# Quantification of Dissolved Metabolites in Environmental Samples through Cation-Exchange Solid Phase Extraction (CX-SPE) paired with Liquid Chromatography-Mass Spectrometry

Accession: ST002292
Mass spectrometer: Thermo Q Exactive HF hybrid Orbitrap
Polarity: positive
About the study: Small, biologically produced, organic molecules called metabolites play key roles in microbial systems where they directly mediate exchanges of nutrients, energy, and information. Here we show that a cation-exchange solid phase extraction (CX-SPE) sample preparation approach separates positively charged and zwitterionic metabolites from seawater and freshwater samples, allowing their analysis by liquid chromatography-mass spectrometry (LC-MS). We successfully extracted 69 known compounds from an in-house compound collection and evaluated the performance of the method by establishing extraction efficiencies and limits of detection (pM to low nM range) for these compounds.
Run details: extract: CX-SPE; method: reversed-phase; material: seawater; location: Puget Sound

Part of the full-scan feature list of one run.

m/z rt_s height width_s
552.448 754 6.7e4 3
209.988 754 9.2e4 393
408.309 754 1.0e5 3
111.522 754 6.5e4 3
226.180 755 2.8e5 3
431.385 755 2.0e5 3
405.280 755 1.5e5 3
209.154 755 1.1e5 3
244.191 755 1.1e5 3
130.522 756 7.7e4 125
298.311 756 1.3e5 5
130.534 756 2.2e5 251
384.327 757 3.5e5 4
124.041 757 8.6e4 7
508.422 758 1.6e5 3
476.323 758 7.2e4 3
297.279 760 7.6e4 4
324.327 760 7.4e4 8
188.564 760 2.2e5 14
395.278 761 4.1e5 3
390.322 761 9.8e4 3
283.264 761 8.2e4 6
102.041 761 7.8e4 9
102.027 761 7.0e4 3
226.180 762 3.3e5 4
464.396 762 3.0e5 3
431.385 762 2.2e5 3
408.309 762 1.0e5 4
198.186 762 9.2e4 3
244.191 762 3.5e5 3
209.154 762 1.4e5 4
173.133 762 7.6e4 3
384.348 762 1.4e5 3
124.041 763 8.9e4 11
91.030 763 1.5e5 9
250.178 763 7.1e4 9
410.364 764 1.1e5 3
94.546 765 1.3e5 10
326.379 765 1.2e5 10
102.092 766 1.6e5 18
420.369 767 2.4e5 3
534.438 767 8.1e4 3
324.327 768 7.6e4 4
188.564 768 2.1e5 6
102.092 768 1.5e5 2
128.107 770 8.1e4 436
124.041 770 7.7e4 3
490.411 771 1.5e5 3
378.222 771 1.3e5 4
386.342 772 3.3e5 4
102.092 772 1.5e5 4
421.293 774 2.7e5 4
188.564 774 1.9e5 15
326.379 774 1.7e5 5
416.338 774 1.3e5 4
371.316 774 9.6e4 3
446.385 776 1.7e5 3
102.092 776 1.4e5 6
94.546 778 1.1e5 2
124.041 779 8.0e4 2
326.840 779 6.5e4 121
94.546 779 1.1e5 10
101.980 781 7.0e4 3
123.551 782 1.1e5 259
510.280 782 3.5e5 3
102.092 782 1.5e5 4
555.338 782 1.2e5 3
527.307 783 7.5e4 3
143.061 783 3.0e5 134
224.012 783 1.2e5 278
288.039 783 7.5e4 187
422.295 783 2.4e5 3
237.661 783 1.6e5 3
360.324 783 1.5e5 3
463.321 783 1.4e5 3
453.293 783 7.8e4 3
242.199 783 7.7e4 3
465.270 783 7.0e4 3
321.316 784 4.3e5 3
383.400 784 1.8e5 4
111.541 784 2.6e5 10
470.225 784 7.1e4 3
91.030 784 1.9e5 24
105.045 784 1.3e5 306
222.748 784 7.5e4 5
413.267 785 1.9e5 3
436.343 785 1.5e5 3
392.238 786 2.8e5 3
188.564 787 2.1e5 6
628.196 787 2.1e5 3
216.097 788 9.8e4 140
124.042 788 8.6e4 5
205.017 788 1.9e5 204
95.050 788 1.1e5 30
91.030 789 1.5e5 4
102.092 790 1.6e5 6
124.043 791 6.6e4 4
423.309 792 2.1e5 3
352.358 792 1.0e5 3
124.041 792 7.7e4 9
